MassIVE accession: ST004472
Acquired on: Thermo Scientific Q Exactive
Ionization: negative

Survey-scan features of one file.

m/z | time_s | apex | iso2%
692.669 | 449 | 2.0e5 | -
487.494 | 449 | 2.0e5 | -
380.489 | 449 | 1.9e5 | -
480.657 | 449 | 1.5e5 | -
459.994 | 449 | 1.5e5 | -
518.654 | 449 | 1.4e5 | -
439.483 | 449 | 1.4e5 | -
519.986 | 449 | 1.4e5 | -
543.492 | 449 | 1.4e5 | -
640.997 | 449 | 1.4e5 | -
479.325 | 449 | 1.3e5 | -
333.477 | 449 | 1.3e5 | -
447.318 | 449 | 1.2e5 | -
482.654 | 449 | 1.1e5 | -
872.674 | 449 | 1.1e5 | -
433.492 | 449 | 1.0e5 | -
411.317 | 449 | 1.0e5 | -
443.324 | 449 | 1.0e5 | -
360.977 | 449 | 9.7e4 | -
554.656 | 449 | 9.4e4 | -
658.000 | 449 | 9.1e4 | -
587.329 | 449 | 8.4e4 | -
801.339 | 449 | 8.3e4 | -
872.009 | 449 | 7.9e4 | -
834.676 | 449 | 7.8e4 | -
839.503 | 449 | 7.4e4 | -
835.507 | 449 | 7.4e4 | -
278.476 | 449 | 7.2e4 | -
182.002 | 449 | 7.1e4 | -
483.319 | 449 | 6.8e4 | -
390.987 | 449 | 6.5e4 | -
769.332 | 449 | 6.0e4 | -
273.484 | 449 | 5.8e4 | -
917.508 | 449 | 5.6e4 | -
379.490 | 449 | 5.5e4 | -
836.341 | 449 | 5.2e4 | -
622.664 | 449 | 5.1e4 | -
249.978 | 449 | 5.0e4 | -
656.668 | 449 | 4.5e4 | -
821.003 | 449 | 4.1e4 | -
980.011 | 449 | 4.1e4 | -
327.984 | 449 | 4.0e4 | -
694.667 | 451 | 4.6e5 | -
695.333 | 451 | 4.2e5 | -
693.335 | 451 | 3.2e5 | -
426.988 | 451 | 2.8e5 | -
500.987 | 451 | 2.6e5 | -
198.954 | 451 | 2.5e5 | -
277.478 | 451 | 1.9e5 | -
479.991 | 451 | 1.4e5 | -
178.949 | 451 | 1.4e5 | -
692.004 | 451 | 1.2e5 | -
176.952 | 451 | 1.1e5 | -
800.673 | 451 | 9.7e4 | -
72.962 | 451 | 9.1e4 | -
461.658 | 451 | 8.2e4 | -
571.991 | 451 | 7.7e4 | -
782.007 | 451 | 6.9e4 | -
495.661 | 451 | 6.6e4 | -
355.484 | 451 | 6.3e4 | -
643.660 | 451 | 6.3e4 | -
620.002 | 451 | 5.5e4 | -
331.978 | 451 | 5.0e4 | -
732.664 | 451 | 4.9e4 | -
494.483 | 451 | 4.8e4 | -
534.324 | 451 | 4.8e4 | -
694.001 | 452 | 3.7e5 | -
428.985 | 452 | 2.0e5 | -
551.993 | 452 | 1.9e5 | -
258.921 | 452 | 1.9e5 | -
446.653 | 452 | 1.8e5 | -
196.973 | 452 | 1.0e5 | -
129.940 | 452 | 7.8e4 | -
165.078 | 452 | 7.4e4 | -
349.996 | 452 | 7.0e4 | -
497.991 | 452 | 6.7e4 | -
764.006 | 452 | 6.7e4 | -
468.980 | 452 | 6.6e4 | -
875.336 | 452 | 5.9e4 | -
436.488 | 453 | 4.6e5 | -
517.989 | 453 | 4.5e5 | -
384.483 | 453 | 4.5e5 | -
252.973 | 453 | 3.7e5 | -
488.492 | 453 | 3.5e5 | -
427.653 | 453 | 3.4e5 | -
428.319 | 453 | 3.0e5 | -
445.321 | 453 | 2.7e5 | -
445.987 | 453 | 2.7e5 | -
426.322 | 453 | 2.5e5 | -
434.490 | 453 | 2.5e5 | -
836.674 | 453 | 2.5e5 | -
551.327 | 453 | 2.4e5 | -
838.671 | 453 | 2.0e5 | -
553.991 | 453 | 1.5e5 | -
542.493 | 453 | 1.5e5 | -
731.999 | 453 | 1.5e5 | -
784.337 | 453 | 1.5e5 | -
425.657 | 453 | 1.4e5 | -
405.992 | 453 | 1.3e5 | -
410.651 | 453 | 1.1e5 | -
766.003 | 453 | 1.1e5 | -
676.334 | 453 | 1.1e5 | -
800.006 | 453 | 1.0e5 | -
767.335 | 453 | 1.0e5 | -
766.669 | 453 | 9.9e4 | -
659.332 | 453 | 9.4e4 | -
803.336 | 453 | 9.0e4 | -
588.660 | 453 | 7.9e4 | -
356.483 | 453 | 7.9e4 | -
194.976 | 453 | 7.5e4 | -
141.973 | 453 | 7.2e4 | -
143.970 | 453 | 7.0e4 | -
699.327 | 453 | 7.0e4 | -
804.001 | 453 | 7.0e4 | -
424.991 | 453 | 6.9e4 | -
430.316 | 453 | 6.9e4 | -
841.333 | 453 | 6.3e4 | -
841.999 | 453 | 6.1e4 | -
691.339 | 453 | 5.9e4 | -
639.000 | 453 | 5.9e4 | -
555.322 | 453 | 5.9e4 | -
589.991 | 453 | 5.8e4 | -
467.981 | 453 | 5.4e4 | -
731.001 | 453 | 5.3e4 | -
603.665 | 453 | 5.1e4 | -
112.914 | 453 | 5.1e4 | -
978.680 | 453 | 5.1e4 | -
604.997 | 453 | 5.0e4 | -
585.997 | 453 | 5.0e4 | -
247.981 | 453 | 4.7e4 | -
876.669 | 453 | 4.3e4 | -
593.500 | 453 | 4.1e4 | -
674.336 | 453 | 4.1e4 | -
159.085 | 453 | 4.1e4 | -
158.082 | 455 | 1.9e5 | -
222.077 | 455 | 1.5e5 | -
386.480 | 455 | 1.1e5 | -
946.008 | 455 | 9.9e4 | -
730.668 | 455 | 9.4e4 | -
201.967 | 455 | 8.6e4 | -
391.653 | 455 | 7.2e4 | -
927.009 | 455 | 6.7e4 | -
981.344 | 455 | 6.1e4 | -
927.673 | 455 | 5.2e4 | -
540.497 | 455 | 4.8e4 | -
329.092 | 456 | 2.2e5 | -
276.931 | 456 | 1.0e5 | -
787.000 | 456 | 9.5e4 | -
141.030 | 456 | 9.0e4 | -
70.965 | 456 | 8.8e4 | -
607.659 | 456 | 6.0e4 | -
259.920 | 456 | 4.0e4 | -
208.061 | 456 | 4.0e4 | -
237.003 | 458 | 5.8e4 | -
139.007 | 458 | 5.6e4 | -
144.066 | 458 | 5.4e4 | -
350.995 | 458 | 4.5e4 | -
312.908 | 459 | 1.4e5 | 43
200.931 | 459 | 5.4e4 | -
235.005 | 459 | 4.9e4 | -
205.049 | 461 | 3.9e5 | -
126.904 | 461 | 3.6e5 | -
252.941 | 461 | 9.3e4 | -
148.863 | 461 | 6.8e4 | -
146.866 | 462 | 2.0e5 | -
144.869 | 462 | 1.9e5 | -
158.871 | 462 | 1.8e5 | -
130.889 | 462 | 1.5e5 | -
128.892 | 462 | 1.4e5 | -
160.867 | 462 | 8.8e4 | -
151.062 | 462 | 8.7e4 | -
108.902 | 462 | 7.6e4 | -
365.011 | 462 | 6.1e4 | -
132.886 | 462 | 5.5e4 | -
160.869 | 462 | 5.4e4 | -
174.964 | 462 | 4.6e4 | -
162.866 | 462 | 4.3e4 | -
102.038 | 462 | 4.2e4 | -
254.938 | 462 | 4.2e4 | -
168.914 | 462 | 4.1e4 | -
218.093 | 464 | 4.6e5 | -
96.970 | 464 | 3.3e5 | -
243.062 | 464 | 2.9e5 | -
116.972 | 464 | 2.7e5 | -
130.957 | 464 | 2.1e5 | -
96.922 | 464 | 1.9e5 | -
220.971 | 464 | 1.8e5 | -
144.045 | 464 | 1.6e5 | -
329.922 | 464 | 1.3e5 | -
132.954 | 464 | 1.0e5 | -
236.063 | 464 | 1.0e5 | -
88.004 | 464 | 8.0e4 | -
118.969 | 464 | 7.9e4 | -
222.968 | 464 | 7.3e4 | -
217.061 | 464 | 7.1e4 | -
300.968 | 464 | 7.1e4 | -
94.030 | 464 | 7.0e4 | -
222.990 | 464 | 7.0e4 | -
89.035 | 464 | 6.7e4 | -
325.008 | 464 | 5.6e4 | -
371.105 | 464 | 5.0e4 | -
162.842 | 464 | 4.6e4 | -
110.899 | 464 | 4.4e4 | -
164.839 | 464 | 4.2e4 | -
131.035 | 464 | 3.9e4 | -
128.999 | 465 | 4.0e5 | -
187.039 | 465 | 4.0e5 | -
276.978 | 465 | 4.0e5 | 30
204.043 | 465 | 3.3e5 | -
287.034 | 465 | 2.8e5 | -
130.996 | 465 | 2.7e5 | -
263.063 | 465 | 2.0e5 | -
166.051 | 465 | 1.6e5 | -
323.011 | 465 | 1.5e5 | -
329.081 | 465 | 1.5e5 | -
98.967 | 465 | 1.2e5 | -
137.891 | 465 | 1.1e5 | -
275.981 | 465 | 1.1e5 | -
306.057 | 465 | 9.3e4 | -
291.013 | 465 | 7.4e4 | -
209.057 | 465 | 7.4e4 | -
159.025 | 465 | 7.3e4 | -
286.038 | 465 | 7.1e4 | -
265.037 | 465 | 6.4e4 | -
265.060 | 465 | 6.3e4 | -
213.051 | 465 | 6.2e4 | -
137.986 | 465 | 5.5e4 | -
113.035 | 465 | 5.5e4 | -
138.860 | 465 | 5.5e4 | -
108.045 | 465 | 5.0e4 | -
168.044 | 465 | 4.9e4 | -
132.993 | 465 | 4.7e4 | -
304.063 | 465 | 4.5e4 | -
285.182 | 465 | 3.9e4 | -
220.031 | 466 | 3.4e5 | -
223.028 | 466 | 3.3e5 | -
329.152 | 466 | 3.2e5 | 32
135.894 | 466 | 3.0e5 | -
207.047 | 466 | 2.6e5 | -
233.044 | 466 | 2.0e5 | -
188.023 | 466 | 1.7e5 | -
89.043 | 466 | 1.7e5 | -
189.036 | 466 | 1.4e5 | -
132.900 | 466 | 1.4e5 | -
227.023 | 466 | 1.2e5 | -
302.066 | 466 | 1.1e5 | -
86.025 | 466 | 1.1e5 | -
159.905 | 466 | 7.5e4 | -
231.065 | 466 | 6.8e4 | -
194.045 | 466 | 6.2e4 | -
375.114 | 466 | 5.9e4 | -
279.072 | 466 | 5.3e4 | -
235.041 | 466 | 5.3e4 | -
226.013 | 466 | 5.1e4 | -
273.047 | 466 | 5.0e4 | -
302.045 | 466 | 4.7e4 | -
282.109 | 466 | 4.6e4 | -
242.078 | 466 | 4.6e4 | -
318.086 | 466 | 4.5e4 | -
110.024 | 466 | 4.5e4 | -
111.031 | 466 | 4.1e4 | -
154.880 | 466 | 4.0e4 | -
229.098 | 466 | 4.0e4 | -
92.034 | 468 | 4.3e5 | -
225.026 | 468 | 3.4e5 | -
74.023 | 468 | 3.3e5 | -
121.032 | 468 | 2.2e5 | -
138.056 | 468 | 1.4e5 | -
150.886 | 468 | 1.1e5 | -
96.009 | 468 | 6.9e4 | -
319.055 | 468 | 6.4e4 | -
135.048 | 468 | 5.9e4 | -
210.842 | 468 | 5.9e4 | -
204.046 | 468 | 5.5e4 | -
145.040 | 468 | 5.4e4 | -
137.035 | 468 | 4.9e4 | -
85.999 | 469 | 1.4e5 | -
117.038 | 469 | 7.4e4 | -
122.025 | 469 | 6.8e4 | -
97.965 | 469 | 5.9e4 | -
186.957 | 469 | 5.7e4 | -
188.954 | 469 | 5.2e4 | -
111.009 | 469 | 5.1e4 | -
223.038 | 469 | 5.1e4 | -
186.924 | 469 | 4.5e4 | -
297.014 | 469 | 3.9e4 | -
101.061 | 471 | 4.3e5 | -
146.024 | 471 | 2.4e5 | -
175.001 | 471 | 1.9e5 | -
105.038 | 471 | 1.5e5 | -
123.048 | 471 | 1.4e5 | -
282.984 | 471 | 7.9e4 | -
123.858 | 471 | 7.9e4 | -
125.854 | 471 | 5.8e4 | -
246.913 | 471 | 5.4e4 | -
217.030 | 471 | 3.9e4 | -
143.107 | 472 | 3.4e5 | -
171.831 | 472 | 2.8e5 | -
171.139 | 472 | 2.6e5 | -
261.067 | 472 | 1.6e5 | -
219.175 | 472 | 1.3e5 | -
118.030 | 472 | 9.8e4 | -
182.057 | 472 | 9.2e4 | -
122.061 | 472 | 7.9e4 | -
152.035 | 472 | 7.9e4 | -
192.030 | 472 | 6.1e4 | -
280.987 | 472 | 6.0e4 | -
293.028 | 472 | 5.6e4 | -
120.045 | 472 | 5.5e4 | -
231.062 | 472 | 5.4e4 | -
252.045 | 472 | 4.6e4 | -
317.058 | 472 | 4.5e4 | -
310.973 | 472 | 4.3e4 | -
340.943 | 472 | 4.2e4 | -
130.931 | 472 | 3.9e4 | -
98.025 | 474 | 1.9e5 | -
139.984 | 474 | 1.3e5 | -
156.005 | 474 | 7.1e4 | -
115.076 | 475 | 3.4e5 | -
148.906 | 475 | 1.1e5 | -
218.934 | 475 | 1.0e5 | -
143.071 | 475 | 7.9e4 | -
165.019 | 475 | 7.3e4 | -
156.018 | 475 | 6.9e4 | -
103.022 | 475 | 6.3e4 | -
87.045 | 477 | 3.0e5 | -
135.045 | 477 | 1.7e5 | -
156.001 | 477 | 1.4e5 | -
173.829 | 477 | 1.2e5 | -
152.883 | 477 | 1.0e5 | -
250.048 | 477 | 6.0e4 | -
129.092 | 478 | 1.8e5 | -
114.975 | 478 | 4.9e4 | -
210.931 | 479 | 3.7e5 | -
250.981 | 479 | 3.2e5 | -
135.050 | 479 | 6.7e4 | -
186.103 | 481 | 3.2e5 | -
252.978 | 481 | 1.2e5 | -
209.934 | 481 | 9.4e4 | -
245.052 | 481 | 6.2e4 | -
235.072 | 482 | 3.5e5 | -
128.900 | 482 | 6.0e4 | -
151.062 | 482 | 4.9e4 | -
253.032 | 482 | 4.7e4 | -
92.025 | 482 | 4.2e4 | -
112.985 | 485 | 1.7e5 | -
245.060 | 485 | 1.5e5 | -
156.998 | 485 | 9.8e4 | -
311.103 | 485 | 8.5e4 | -
411.107 | 485 | 8.0e4 | -
193.013 | 485 | 7.3e4 | -
268.801 | 485 | 5.3e4 | -
193.910 | 485 | 5.1e4 | -
155.082 | 485 | 4.0e4 | -
255.088 | 487 | 6.2e4 | -
435.152 | 487 | 6.1e4 | -
375.131 | 487 | 4.4e4 | -
96.977 | 488 | 7.2e4 | -
359.151 | 488 | 4.8e4 | -
114.976 | 488 | 4.0e4 | -
76.970 | 490 | 2.4e5 | -
148.906 | 490 | 1.3e5 | -
266.804 | 490 | 4.0e4 | -
286.912 | 491 | 1.3e5 | -
123.858 | 491 | 5.3e4 | -
218.053 | 491 | 4.9e4 | -
121.974 | 491 | 4.6e4 | -
79.939 | 493 | 7.9e4 | -
235.953 | 494 | 3.0e5 | -
597.183 | 494 | 5.1e4 | -
288.909 | 494 | 5.1e4 | -
281.107 | 495 | 1.0e5 | -
199.058 | 495 | 5.0e4 | -
187.087 | 495 | 4.3e4 | -
163.082 | 497 | 1.2e5 | -
232.924 | 497 | 8.1e4 | -
244.109 | 498 | 1.6e5 | -
95.980 | 498 | 1.1e5 | -
196.994 | 500 | 1.4e5 | -
183.092 | 500 | 4.2e4 | -
106.041 | 503 | 2.9e5 | -
148.906 | 504 | 1.4e5 | -
141.071 | 504 | 5.1e4 | -
248.973 | 504 | 5.1e4 | -
125.945 | 504 | 4.8e4 | -
174.036 | 506 | 1.6e5 | -
313.931 | 506 | 6.4e4 | -
201.055 | 506 | 4.0e4 | -
176.033 | 507 | 5.7e4 | -
176.983 | 509 | 5.7e4 | -
177.905 | 509 | 4.1e4 | -
172.088 | 510 | 4.4e4 | -
198.892 | 510 | 4.0e4 | -
99.006 | 512 | 1.6e5 | -
259.113 | 515 | 1.3e5 | -
127.001 | 515 | 6.7e4 | -
74.961 | 515 | 4.8e4 | -
176.002 | 519 | 1.7e5 | -
313.097 | 519 | 1.1e5 | -
236.953 | 519 | 9.2e4 | -
